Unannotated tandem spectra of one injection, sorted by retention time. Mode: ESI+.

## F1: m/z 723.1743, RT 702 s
73.0664 3
81.0301 3
131.1057 7
164.1105 3
193.1310 3
387.2592 2
416.2799 2
605.5536 2
666.7925 6
667.1302 6
667.4583 2
667.8095 3
668.4693 3
685.4293 3
694.4945 6
695.0001 5
719.0630 2
719.4903 47
719.8255 100
719.9075 3
720.1610 90
720.4949 43
720.8250 14
721.1586 5
721.4918 7
721.5991 2

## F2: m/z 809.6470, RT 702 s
123.0410 1
672.4725 2
672.9844 1
694.9902 2
783.5355 6
783.8677 5
784.2027 9
784.5416 3
784.8767 1
805.7912 1
806.0325 2
806.5151 1
807.1897 1
807.5439 3
807.8817 2
809.6476 100

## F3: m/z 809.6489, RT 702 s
526.2556 1
672.4830 1
672.9754 1
694.4903 1
783.5363 5
783.8743 6
784.2054 5
784.5401 3
784.8804 1
792.9946 1
806.0302 1
806.2715 1
806.5393 1
807.5545 2
807.8740 2
809.6474 100

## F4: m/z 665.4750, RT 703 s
173.1549 42
231.1976 22
287.1949 41
311.2952 83
597.4772 100
598.4886 50
661.8749 22
662.4714 22
662.5856 40
663.4402 94
663.5511 39
665.4692 56

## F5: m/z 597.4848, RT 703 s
287.1960 93
288.1990 14
289.1994 3
355.2578 11
356.2618 4
595.3473 4
595.3859 4
597.4836 100

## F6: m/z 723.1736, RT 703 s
131.1079 8
164.1113 3
189.1487 2
193.1269 3
222.1518 3
416.2808 4
523.3531 2
597.4752 4
598.4786 2
666.7893 2
667.1271 4
694.4928 6
694.9962 5
695.5030 3
719.4889 58
719.7238 2
719.8265 100
720.1595 93
720.4953 44
720.5866 3
720.8264 24
721.1646 8
721.4915 7
721.5947 4

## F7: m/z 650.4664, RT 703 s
123.0385 2
137.0599 2
173.1543 2
175.1348 2
287.1942 6
288.1986 2
311.2996 5
407.2893 2
487.3234 2
597.4750 3
647.4452 42
647.7792 32
648.1135 37
648.4452 15
648.7866 4
650.4662 100

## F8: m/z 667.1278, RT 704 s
287.1967 1
311.2940 1
597.4816 2
598.4843 1
664.4388 1
665.4719 1
667.1276 100

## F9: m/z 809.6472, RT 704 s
783.5364 1
783.8691 2
784.2006 1
784.5475 1
807.5430 1
807.8782 1
809.6478 100

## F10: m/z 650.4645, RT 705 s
115.1141 1
117.0938 1
123.0378 1
173.1515 1
264.2650 1
283.2635 1
287.1957 6
288.1919 1
311.2940 1
312.2931 1
313.1999 1
407.2801 1
597.4744 1
647.4424 15
647.7781 16
648.1132 10
648.4453 6
648.7852 2
650.4641 100

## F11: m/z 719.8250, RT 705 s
73.0650 2
131.1060 4
132.1098 2
157.1220 1
164.1112 2
189.1486 2
193.1312 2
222.1527 2
320.2099 1
349.2259 2
387.2563 2
429.2793 2
443.3024 1
577.5150 2
578.5297 2
649.5201 3
650.4564 2
650.5081 2
650.9686 1
651.5082 1
666.7941 3
667.1253 4
667.4574 2
667.7999 1
680.1362 2
680.4631 1
680.8107 2
694.4927 3
705.8095 2
716.1753 1
716.5014 16
717.0067 20
717.5063 12
717.5858 2
718.0113 3
719.8262 100

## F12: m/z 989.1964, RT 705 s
173.1560 2
672.4783 2
672.9778 1
987.2177 1
989.1966 100

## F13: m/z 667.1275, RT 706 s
115.1106 1
173.1543 1
287.1964 1
311.2937 1
597.4846 2
598.4830 1
665.4673 1
667.1273 100

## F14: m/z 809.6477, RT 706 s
783.8694 1
784.2042 1
809.6475 100

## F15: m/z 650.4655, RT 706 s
173.0210 1
197.0774 1
251.1286 1
287.1941 4
288.1967 1
311.2958 2
407.3004 1
597.4912 1
647.4449 9
647.6175 1
647.7785 5
648.1111 6
648.4628 2
648.5604 1
648.7874 1
650.4638 100

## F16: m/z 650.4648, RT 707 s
117.0928 1
173.1532 1
287.1942 4
288.2013 1
311.2939 2
597.4763 1
647.4449 7
647.7760 4
648.1108 4
648.4498 3
650.4639 100

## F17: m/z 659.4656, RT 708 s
81.0317 13
115.1129 27
173.1526 100
185.1330 8
214.1564 8
231.1943 20
287.1936 9
311.2937 16
341.7318 7
370.2554 12
371.2402 23
379.2592 11
387.2738 11
399.2700 8
408.2779 9
429.2741 11
430.2828 7
437.2989 11
457.3174 9
515.3532 8
515.8529 7
544.3803 9
561.3982 7
573.3918 8
597.4831 14
598.4870 22
656.5275 7
657.4619 12
659.4702 70

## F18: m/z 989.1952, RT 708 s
173.1526 2
650.4711 1
672.4825 2
672.9748 1
673.4801 1
694.9918 1
987.5324 1
989.1976 100

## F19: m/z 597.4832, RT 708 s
123.0432 4
197.0786 4
287.1960 75
288.1963 12
355.2564 5
595.2896 5
595.3832 8
595.4944 4
597.4849 100

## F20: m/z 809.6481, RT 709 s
808.5118 1
809.6481 100

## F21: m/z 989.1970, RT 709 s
117.0932 1
173.1531 1
672.4776 1
989.1982 100

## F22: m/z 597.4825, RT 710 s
181.0843 5
267.1197 7
287.1954 73
288.2014 16
349.2079 4
355.2571 9
595.3915 12
595.5006 4
597.4814 100

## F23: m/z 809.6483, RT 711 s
808.5145 1
809.6481 100

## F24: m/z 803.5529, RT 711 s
283.2630 56
284.2652 11
311.2947 51
312.2986 10
526.2545 5
650.4639 10
667.1410 5
672.4752 10
778.1980 5
778.5288 6
783.5333 18
783.8806 31
784.0637 4
784.2054 27
784.5411 10
800.0458 5
800.5475 11
801.5537 8
802.0303 6
803.5536 100

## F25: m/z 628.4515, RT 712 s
625.3045 7
625.3696 5
625.4050 7
625.4955 4
626.3946 9
628.4510 100

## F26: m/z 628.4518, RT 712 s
123.0415 2
217.1889 2
321.1277 2
625.3021 2
625.3941 4
625.4548 2
625.5052 3
626.4008 3
628.4518 100

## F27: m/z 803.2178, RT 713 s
175.1365 3
283.2619 40
284.2646 6
311.2962 38
312.2968 10
331.2077 3
650.4660 6
650.9711 6
651.4733 3
667.1357 3
672.4722 2
672.9963 3
730.5043 3
778.1853 4
778.5350 7
783.5390 11
783.8695 19
784.2113 10
784.5373 4
784.8755 4
799.4826 3
799.5404 6
800.0674 3
801.0682 5
801.5609 13
803.2203 100

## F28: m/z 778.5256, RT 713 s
117.0935 12
123.0411 7
175.1323 16
186.1274 8
233.1752 7
409.2738 10
525.3547 6
526.2433 6
554.3711 6
650.4665 13
650.9625 10
651.4722 6
672.4813 6
672.9758 7
673.4809 8
719.4843 7
719.8231 8
730.1724 5
730.4965 9
749.8500 6
754.1911 5
775.5503 6
776.4791 6
778.5272 100

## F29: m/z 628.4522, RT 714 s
123.0412 1
193.0827 2
253.1066 1
287.2007 1
571.5160 1
625.3036 1
625.3945 3
625.5226 1
626.3954 1
628.4512 100

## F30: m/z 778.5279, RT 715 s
117.0917 10
175.1334 7
233.1734 4
244.1665 4
291.2149 4
380.2449 5
458.3137 5
496.3246 5
650.4647 4
672.4829 9
672.9816 5
719.8176 5
720.4993 4
737.5271 4
776.4996 5
778.5273 100

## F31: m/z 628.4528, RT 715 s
123.0399 1
191.0659 1
195.0990 1
233.1369 1
625.2863 1
625.3913 2
625.5879 1
626.4057 1
626.4880 1
626.5486 1
628.4523 100

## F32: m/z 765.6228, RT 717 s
101.0722 2
162.9061 2
597.4824 6
598.4880 2
628.4497 5
628.9554 5
650.4728 2
650.9646 1
667.1249 2
685.4346 1
724.1592 2
762.8337 1
763.1775 3
763.5206 7
765.6205 100

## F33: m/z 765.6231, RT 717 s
101.0681 3
117.0920 1
464.2988 1
597.4838 2
598.4847 1
628.4556 3
628.9509 2
629.4512 1
650.4504 1
667.4633 1
672.9772 1
720.1599 1
724.1649 2
724.4958 1
747.7410 1
762.5381 1
762.6949 1
762.8729 1
763.1855 2
763.5098 5
763.8443 1
764.0192 1
765.6204 100

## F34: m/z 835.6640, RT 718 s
251.1312 4
628.4554 6
650.4724 5
783.8746 4
784.2093 6
784.5427 5
831.5702 15
831.9050 27
832.2315 53
832.3066 4
832.5709 35
832.9047 23
833.2417 13
833.5706 18
835.6639 100

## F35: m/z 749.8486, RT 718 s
463.2159 5
650.4650 20
650.9609 14
651.4700 9
685.4323 5
719.4936 5
719.8264 5
730.1688 34
730.5046 14
730.8409 17
746.5154 5
746.9962 13
747.2466 23
747.5103 60
747.7448 5
748.0043 8
748.2589 6
749.8461 100

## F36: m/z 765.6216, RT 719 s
101.0700 1
628.4577 2
628.9503 1
749.5076 1
762.5190 1
763.1880 1
763.5118 2
765.6215 100

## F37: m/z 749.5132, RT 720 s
628.4595 5
650.4668 29
650.9630 14
651.4701 5
666.7951 12
667.1269 9
730.1672 21
730.5024 23
730.8429 12
731.1734 7
731.5124 5
736.4913 5
746.7762 5
746.9952 24
747.2496 33
747.3951 5
747.5142 58
747.7458 8
749.5142 100

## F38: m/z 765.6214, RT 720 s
628.4509 1
763.5168 1
765.6214 100

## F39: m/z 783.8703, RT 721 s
148.0053 1
175.1346 1
267.1210 2
283.2656 2
311.2958 2
486.2670 2
559.5244 1
628.9570 2
650.4608 4
650.9647 3
651.4677 1
667.1275 2
730.8414 2
750.1852 1
780.0513 2
780.5130 2
780.5482 3
781.0389 1
781.5993 3
782.1888 2
783.8689 100

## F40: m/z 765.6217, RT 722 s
763.5189 1
765.6216 100

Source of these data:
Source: Homo sapiens
MS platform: maXis
Study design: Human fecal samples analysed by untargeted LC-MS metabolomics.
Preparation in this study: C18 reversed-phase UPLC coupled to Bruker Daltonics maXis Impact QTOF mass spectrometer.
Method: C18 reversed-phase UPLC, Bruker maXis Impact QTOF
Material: feces
Project: ONR - Human- QTOF
Tags: human, fecal
